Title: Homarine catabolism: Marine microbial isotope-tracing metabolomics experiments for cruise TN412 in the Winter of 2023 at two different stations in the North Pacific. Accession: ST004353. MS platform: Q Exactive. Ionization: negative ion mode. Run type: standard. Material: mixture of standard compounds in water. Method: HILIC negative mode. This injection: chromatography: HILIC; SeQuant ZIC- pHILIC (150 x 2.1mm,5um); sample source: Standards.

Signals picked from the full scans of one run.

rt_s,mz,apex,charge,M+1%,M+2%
308,109.040,2.9e5,-,-,-
308,91.029,2.7e5,-,-,-
309,61.987,2.5e6,-,-,-
310,107.035,3.6e5,-,-,-
311,61.001,2.9e5,-,-,-
311,61.987,2.5e6,-,-,-
312,87.044,7.3e5,-,-,-
317,106.040,3.1e6,-,-,-
317,107.035,6.8e5,-,-,-
317,83.024,5.0e5,-,-,-
317,109.040,4.6e5,-,-,-
317,91.029,4.3e5,-,-,-
317,82.040,3.2e5,-,-,-
317,132.056,3.0e5,-,-,-
317,92.024,2.7e5,-,-,-
318,197.042,2.1e5,-,-,-
322,134.046,7.0e6,1,6,-
322,61.987,2.8e6,-,-,-
329,83.024,2.8e5,-,-,-
334,106.040,1.0e6,-,-,-
334,283.264,4.8e5,-,-,-
342,80.964,5.1e5,-,-,-
344,126.904,2.1e7,-,-,-
344,106.040,1.6e6,-,-,-
344,109.040,2.9e5,-,-,-
344,82.040,2.2e5,-,-,-
344,112.051,2.4e6,1,5,-
344,188.905,4.8e5,-,-,-
344,276.799,2.9e5,-,-,-
346,255.233,6.0e5,-,-,-
346,83.024,4.1e5,-,-,-
346,91.029,2.4e5,-,-,-
347,61.002,2.1e5,-,-,-
348,61.987,2.2e6,-,-,-
355,73.028,4.3e6,1,4,-
358,61.987,3.2e6,-,-,-
360,106.040,2.0e6,-,-,-
360,109.040,3.3e5,-,-,-
360,107.035,3.0e5,-,-,-
360,82.040,2.7e5,-,-,-
360,91.029,2.7e5,-,-,-
361,83.024,4.6e5,-,-,-
361,65.013,2.6e5,-,-,-
364,106.040,2.0e6,-,-,-
375,61.987,2.4e6,-,-,-
375,102.027,4.8e5,-,-,-
376,61.001,3.6e5,-,-,-
385,65.013,3.4e5,-,-,-
387,61.987,2.2e6,-,-,-
387,106.040,2.3e6,-,-,-
387,107.035,4.0e5,-,-,-
387,91.029,3.4e5,-,-,-
387,132.056,2.3e5,-,-,-
388,83.024,6.1e5,-,-,-
388,109.040,3.9e5,-,-,-
388,82.040,2.6e5,-,-,-
388,92.024,2.4e5,-,-,-
393,102.027,6.8e5,-,-,-
394,61.987,2.4e6,-,-,-
394,106.040,1.9e6,-,-,-
394,109.040,3.8e5,-,-,-
395,80.964,6.4e5,-,-,-
398,106.040,1.2e6,-,-,-
403,106.040,3.3e6,-,-,-
403,83.024,9.0e5,-,-,-
403,109.040,5.7e5,-,-,-
403,82.040,4.9e5,-,-,-
403,91.029,4.8e5,-,-,-
403,65.013,4.1e5,-,-,-
403,92.024,3.5e5,-,-,-
403,132.056,3.0e5,-,-,-
404,107.035,4.8e5,-,-,-
409,65.013,2.5e5,-,-,-
410,61.987,2.5e6,-,-,-
417,61.987,2.5e6,-,-,-
421,83.024,4.2e5,-,-,-
421,107.035,3.6e5,-,-,-
421,109.040,3.4e5,-,-,-
421,91.029,2.2e5,-,-,-
422,106.040,1.8e6,1,5,-
422,132.056,2.4e5,-,-,-
426,82.040,2.7e5,-,-,-
428,166.054,2.1e6,-,-,-
428,74.993,3.2e5,-,-,-
438,106.040,2.8e6,-,-,-
438,107.035,5.6e5,-,-,-
440,61.995,6.7e6,-,-,-
440,62.996,5.0e6,-,-,-
440,61.987,3.2e6,-,-,-
440,80.964,7.3e5,-,-,-
443,106.040,1.8e6,-,-,-
443,83.024,5.3e5,-,-,-
443,109.040,3.3e5,-,-,-
443,91.029,2.7e5,-,-,-
448,83.013,9.4e5,-,-,-
448,101.004,3.2e5,-,-,-
449,61.001,4.9e5,-,-,-
451,244.050,4.8e5,-,-,-
451,101.042,3.8e5,-,-,-
453,101.023,1.9e8,1,5,1
453,182.049,1.8e6,1,8,6
453,61.001,5.9e5,-,-,-
453,152.001,2.8e5,-,-,-
454,95.951,8.0e5,-,-,-
454,96.959,4.6e5,-,-,-
454,122.975,8.6e5,-,-,-
454,337.906,2.2e5,-,-,-
455,61.996,6.6e5,-,-,-
455,214.080,2.2e5,-,-,-
456,71.013,2.1e5,-,-,-
457,106.040,1.8e6,1,7,-
458,61.987,3.1e6,-,-,-
458,101.043,2.6e5,-,-,-
459,83.024,3.8e5,-,-,-
459,87.044,3.7e5,-,-,-
461,100.039,6.9e5,-,-,-
467,61.987,3.1e6,-,-,-
468,83.024,6.2e5,-,-,-
468,109.040,5.5e5,-,-,-
468,132.056,2.6e5,-,-,-
468,65.013,2.1e5,-,-,-
469,106.040,1.9e6,1,6,-
469,107.035,3.7e5,-,-,-
469,91.029,2.5e5,-,-,-
470,117.018,2.7e5,-,-,-
470,91.021,2.6e5,-,-,-
470,115.075,2.2e5,-,-,-
476,106.040,1.4e6,-,-,-
476,65.013,2.1e5,-,-,-
481,83.024,3.9e5,-,-,-
486,61.017,3.2e5,-,-,-
487,130.086,1.2e6,-,-,-
489,106.040,9.2e5,-,-,-
489,83.024,2.4e5,-,-,-
491,74.993,5.6e5,-,-,-
493,61.987,2.7e6,-,-,-
496,80.964,9.9e5,-,-,-
496,214.080,2.2e5,-,-,-
497,148.043,4.5e5,1,14,-
497,132.056,4.0e5,-,-,-
498,106.040,2.3e6,1,5,-
498,107.035,5.4e5,-,-,-
499,83.024,7.1e5,-,-,-
499,92.024,2.7e5,-,-,-
501,65.013,2.4e5,-,-,-
502,172.007,5.2e6,-,-,-
502,174.002,2.4e5,-,-,-
502,61.017,2.1e5,-,-,-
505,267.074,2.6e6,1,11,-
505,173.010,3.1e5,-,-,-
506,155.009,9.0e6,-,-,-
506,111.019,6.3e6,1,5,-
506,128.034,4.7e6,1,6,-
506,135.030,5.4e5,-,-,-
506,103.039,4.0e7,1,4,1
506,85.028,1.9e6,-,-,-
507,61.115,2.3e5,-,-,-
509,74.993,6.9e5,-,-,-
515,106.040,2.5e6,-,-,-
515,83.024,7.3e5,-,-,-
515,109.040,6.2e5,-,-,-
515,107.035,4.8e5,-,-,-
515,91.029,4.1e5,-,-,-
515,65.013,3.7e5,-,-,-
515,82.040,2.8e5,-,-,-
515,68.013,2.2e5,-,-,-
526,146.045,1.8e6,1,6,-
533,94.979,2.3e6,-,-,-
535,83.024,3.0e5,-,-,-
535,107.035,2.8e5,-,-,-
535,109.040,2.7e5,-,-,-
539,89.023,3.6e5,-,-,-
541,76.969,3.4e5,-,-,-
541,102.055,2.9e5,-,-,-
542,74.993,9.9e5,-,-,-
545,61.987,2.2e6,-,-,-
549,106.040,1.8e6,-,-,-
549,83.024,5.3e5,-,-,-
549,109.040,4.3e5,-,-,-
549,107.035,3.5e5,-,-,-
549,91.029,2.8e5,-,-,-
549,132.056,2.2e5,-,-,-
552,137.035,5.0e6,1,7,-
552,93.045,4.0e6,1,6,-
552,61.987,2.2e6,-,-,-
552,71.013,5.5e5,-,-,-
554,106.040,9.8e5,-,-,-
555,80.964,7.1e5,-,-,-
556,116.071,5.4e5,1,5,-
559,106.040,1.6e6,-,-,-
559,83.024,4.1e5,-,-,-
559,109.040,3.2e5,-,-,-
559,91.029,2.4e5,-,-,-
559,65.013,2.1e5,-,-,-
560,74.993,1.0e6,-,-,-
560,146.081,5.0e5,1,9,-
561,128.071,5.7e5,1,7,-
563,78.918,1.7e6,-,-,-
567,132.056,3.0e5,-,-,-
568,106.040,1.8e6,1,6,-
568,91.029,2.8e5,-,-,-
569,83.024,6.0e5,-,-,-
569,140.918,4.9e5,-,-,-
569,109.040,4.3e5,-,-,-
569,107.035,4.2e5,-,-,-
569,182.824,2.3e5,-,-,-
569,92.024,2.2e5,-,-,-
569,80.916,4.5e6,-,-,-
569,78.918,3.7e6,-,-,-
569,74.993,1.2e6,-,-,-
569,142.916,5.4e5,-,-,-
572,80.964,5.0e5,-,-,-
574,83.024,2.9e5,-,-,-
577,289.093,3.9e5,1,13,-
577,61.001,3.1e5,-,-,-
581,61.987,1.8e6,-,-,-
582,233.103,8.2e5,1,10,-
582,114.055,5.2e5,1,7,-
582,116.047,2.1e5,-,-,-
589,61.017,2.2e5,-,-,-
591,61.987,1.8e6,-,-,-
593,83.024,2.3e5,-,-,-
598,61.001,3.3e5,-,-,-
600,187.108,2.4e6,1,9,-
600,61.987,1.7e6,-,-,-
600,80.964,6.5e5,-,-,-
601,180.066,9.6e5,1,9,-
612,106.040,1.8e6,1,6,-
612,107.035,4.4e5,-,-,-
612,132.056,2.7e5,-,-,-
612,91.029,2.6e5,-,-,-
613,109.040,4.3e5,-,-,-
614,132.983,5.5e5,-,-,-
617,83.024,4.4e5,-,-,-
620,80.964,5.4e5,-,-,-
624,61.987,1.6e6,-,-,-
626,80.964,8.6e5,-,-,-
630,106.040,5.5e5,-,-,-
634,219.087,1.7e6,1,9,-
634,157.036,8.9e5,-,-,-
634,164.038,6.2e5,1,7,-
634,109.039,3.5e5,-,-,-
635,61.987,1.6e6,-,-,-
642,383.115,1.1e6,1,16,-
646,106.040,3.8e5,-,-,-
658,61.001,3.7e5,-,-,-
658,200.041,2.2e5,-,-,-
658,160.061,1.6e6,1,6,-
658,142.050,3.9e5,-,-,-
663,203.056,8.8e5,1,11,-
664,103.039,7.4e6,1,5,1
664,117.018,2.1e6,1,4,-
664,85.028,6.4e5,-,-,-
674,118.050,2.5e5,-,-,-
681,89.023,2.4e5,-,-,-
683,106.040,3.7e5,-,-,-
693,154.061,5.3e5,-,-,-
694,88.039,5.6e5,-,-,-
694,61.001,4.1e5,-,-,-
695,130.050,5.7e5,1,8,13
697,171.006,5.1e5,-,-,-
697,318.096,3.9e5,1,14,-
697,130.061,2.4e5,-,-,-
698,118.050,6.9e5,-,-,-
700,288.120,1.4e6,1,13,-
700,218.067,2.2e5,-,-,-
702,117.018,3.5e5,-,-,-
708,76.990,4.0e5,-,-,-
709,90.970,3.4e5,-,-,-
711,106.040,2.3e5,-,-,-
712,187.061,6.3e5,-,-,-
716,80.964,7.1e5,-,-,-
718,145.061,5.7e5,-,-,-
720,93.033,4.1e5,-,-,-
720,106.040,3.1e5,-,-,-
722,173.045,1.2e6,1,9,-
728,131.045,2.4e5,-,-,-
729,61.001,3.2e5,-,-,-
730,94.989,6.1e5,-,-,-
732,341.109,1.5e6,1,14,3
734,96.969,3.8e5,-,-,-
736,61.987,1.2e6,-,-,-
739,106.040,2.9e5,-,-,-
739,124.006,2.3e5,-,-,-
739,166.028,2.4e6,1,4,5
743,106.040,2.8e5,-,-,-
746,61.987,1.0e6,-,-,-
746,90.970,4.2e5,-,-,-
753,306.077,3.2e5,1,12,-
753,106.040,3.3e5,-,-,-
758,106.040,3.7e5,-,-,-
761,146.045,7.1e5,1,7,-
761,353.060,4.0e5,-,-,-
764,203.056,2.1e5,-,-,-
766,174.088,4.0e5,1,10,-
767,131.082,5.4e5,-,-,-
767,61.987,1.1e6,-,-,-
770,134.046,5.9e5,1,6,-
770,61.001,4.0e5,-,-,-
772,96.969,3.1e5,-,-,-
778,61.987,1.0e6,-,-,-
778,132.029,6.0e5,1,6,-
778,106.040,3.5e5,-,-,-
779,267.048,5.0e5,1,9,13
791,80.964,5.5e5,-,-,-
798,239.017,3.8e5,-,-,-
799,61.001,3.0e5,-,-,-
800,117.018,5.6e7,1,5,1
800,73.028,5.4e6,1,3,-
800,99.008,1.3e6,1,6,-
800,76.990,4.6e5,-,-,-
800,156.998,4.3e5,-,-,-
800,61.115,2.3e5,-,-,-
801,61.017,2.1e5,-,-,-
802,90.970,4.9e5,-,-,-
803,61.001,5.2e5,-,-,-
804,116.927,4.1e5,-,-,-
812,145.013,1.7e6,1,5,-
812,101.023,1.7e6,-,-,-
814,61.987,8.7e5,-,-,-
815,106.040,5.1e5,-,-,-
825,291.109,3.2e5,1,15,-
827,75.993,4.7e5,-,-,-
829,80.964,5.3e5,-,-,-
831,61.987,9.4e5,-,-,-
837,305.088,8.7e5,1,13,-
837,115.003,6.9e5,-,-,-
837,106.040,4.2e5,-,-,-
841,259.023,3.7e5,1,8,-
843,133.013,3.7e6,1,4,1
849,61.987,8.6e5,-,-,-
850,106.040,4.6e5,-,-,-
854,80.964,5.6e5,-,-,-
856,116.927,4.2e5,-,-,-
857,289.116,4.3e5,1,13,-
858,61.987,9.4e5,-,-,-
866,106.040,2.4e5,-,-,-
868,61.987,8.8e5,-,-,-
868,61.001,3.4e5,-,-,-
870,80.964,4.8e5,-,-,-
873,80.964,5.4e5,-,-,-
884,80.964,5.2e5,-,-,-
884,106.040,4.4e5,-,-,-
884,61.001,2.3e5,-,-,-
886,116.928,4.4e5,-,-,-
895,61.987,8.1e5,-,-,-
896,76.990,4.5e5,-,-,-
901,61.001,3.5e5,-,-,-
903,94.979,7.5e5,-,-,-
908,103.998,4.1e5,-,-,-
909,61.987,7.7e5,-,-,-
914,61.987,7.6e5,-,-,-
916,103.998,3.7e5,-,-,-
918,96.959,5.1e6,-,-,-
918,98.955,2.2e5,-,-,-
918,194.930,2.1e5,-,-,-
919,136.939,5.2e5,-,-,-
919,80.964,5.1e5,-,-,-
924,61.002,2.8e5,-,-,-
926,106.040,3.3e5,-,-,-
931,116.927,4.2e5,-,-,-
932,80.964,5.5e5,-,-,-
933,61.987,8.1e5,-,-,-
934,116.927,3.7e5,-,-,-
937,106.040,1.0e6,-,-,-
937,87.044,2.6e5,-,-,-
937,107.035,2.4e5,-,-,-
941,61.987,7.6e5,-,-,-
942,173.008,4.3e6,1,6,1
942,129.018,1.6e6,1,6,-
942,101.023,9.1e5,-,-,-
942,85.028,7.6e5,1,7,-
942,111.008,4.5e5,1,6,-
942,88.987,2.7e5,-,-,-
946,61.001,4.0e5,-,-,-
953,106.040,2.2e6,-,-,-
953,107.035,5.3e5,-,-,-
953,109.040,4.7e5,-,-,-
953,83.024,4.3e5,-,-,-
953,91.029,4.1e5,-,-,-
953,92.024,2.2e5,-,-,-
957,132.056,3.5e5,-,-,-
958,191.019,5.9e5,1,9,-
963,80.964,5.5e5,-,-,-
971,94.979,6.5e5,-,-,-
972,61.001,4.0e5,-,-,-
973,106.040,1.9e6,-,-,-
973,107.035,4.6e5,-,-,-
973,132.056,3.5e5,-,-,-
976,83.024,5.5e5,-,-,-
976,109.040,5.0e5,-,-,-
976,65.013,2.9e5,-,-,-
980,61.987,7.5e5,-,-,-
981,135.944,2.5e5,-,-,-
984,116.927,6.4e5,-,-,-
986,106.040,2.0e6,-,-,-
986,83.024,6.2e5,-,-,-
986,109.040,5.5e5,-,-,-
986,68.013,2.7e5,-,-,-
986,132.056,2.5e5,-,-,-
